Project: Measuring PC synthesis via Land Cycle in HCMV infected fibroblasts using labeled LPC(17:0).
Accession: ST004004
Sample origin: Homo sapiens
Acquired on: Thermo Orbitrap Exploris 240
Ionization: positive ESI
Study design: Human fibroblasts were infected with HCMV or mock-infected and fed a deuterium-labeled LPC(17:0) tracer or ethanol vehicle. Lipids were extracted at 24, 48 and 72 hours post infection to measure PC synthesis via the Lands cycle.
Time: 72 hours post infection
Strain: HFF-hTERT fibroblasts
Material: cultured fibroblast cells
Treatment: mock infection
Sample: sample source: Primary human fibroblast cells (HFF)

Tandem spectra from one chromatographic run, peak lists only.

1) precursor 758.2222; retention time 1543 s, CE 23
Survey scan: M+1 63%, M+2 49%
<pre>
167.056; 0.15
239.095; 0.21
281.051; 0.27
295.103; 0.14
299.062; 1.00
355.071; 0.45
359.029; 0.36
415.038; 0.42
429.089; 0.66
503.106; 0.51
</pre>

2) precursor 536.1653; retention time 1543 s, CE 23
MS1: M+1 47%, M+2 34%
<pre>
62.978; 0.26
97.894; 0.25
106.046; 0.25
124.116; 0.25
179.840; 0.27
281.052; 0.34
299.062; 1.00
415.038; 0.39
503.108; 0.39
</pre>

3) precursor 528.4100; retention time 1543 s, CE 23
<pre>
57.027; 0.81
120.126; 0.96
144.106; 0.87
324.753; 1.00
</pre>

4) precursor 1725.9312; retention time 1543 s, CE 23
<pre>
185.941; 0.60
202.089; 1.00
281.746; 0.59
356.060; 0.62
462.613; 0.63
735.870; 0.69
747.850; 0.64
751.440; 0.70
933.650; 0.72
1009.246; 0.61
</pre>

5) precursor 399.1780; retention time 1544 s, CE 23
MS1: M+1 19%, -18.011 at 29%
<pre>
64.037; 0.02
97.080; 0.03
115.996; 0.03
128.913; 0.03
158.003; 0.03
399.178; 1.00
</pre>

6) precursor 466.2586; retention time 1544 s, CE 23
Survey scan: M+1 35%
<pre>
50.468; 0.91
59.508; 0.97
60.626; 0.99
63.291; 0.86
63.809; 0.97
64.984; 0.91
98.413; 0.85
103.506; 1.00
113.464; 0.92
204.796; 0.96
</pre>

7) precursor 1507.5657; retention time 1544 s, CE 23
<pre>
245.103; 0.92
362.096; 1.00
1034.702; 0.94
1266.944; 0.95
</pre>

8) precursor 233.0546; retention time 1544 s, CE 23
<pre>
53.021; 0.16
63.045; 0.15
73.020; 0.17
105.992; 0.21
145.002; 0.15
159.929; 0.17
233.054; 1.00
</pre>

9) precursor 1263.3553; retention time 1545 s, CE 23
<pre>
150.885; 0.20
203.085; 1.00
318.963; 0.20
342.892; 0.20
347.135; 0.21
513.256; 0.24
584.708; 0.21
921.633; 0.21
1112.689; 0.23
</pre>

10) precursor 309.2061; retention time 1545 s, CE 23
<pre>
56.949; 0.81
120.930; 0.82
178.975; 0.72
217.140; 0.87
234.167; 0.79
280.081; 1.00
</pre>

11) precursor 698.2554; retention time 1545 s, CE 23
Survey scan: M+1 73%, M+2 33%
<pre>
80.055; 0.55
221.085; 1.00
239.095; 0.81
295.103; 0.84
335.700; 0.55
356.083; 0.58
369.123; 0.88
551.159; 0.56
583.341; 0.63
661.919; 0.61
</pre>

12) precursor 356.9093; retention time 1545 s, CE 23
<pre>
61.073; 0.87
127.885; 1.00
203.144; 0.95
316.245; 0.76
</pre>
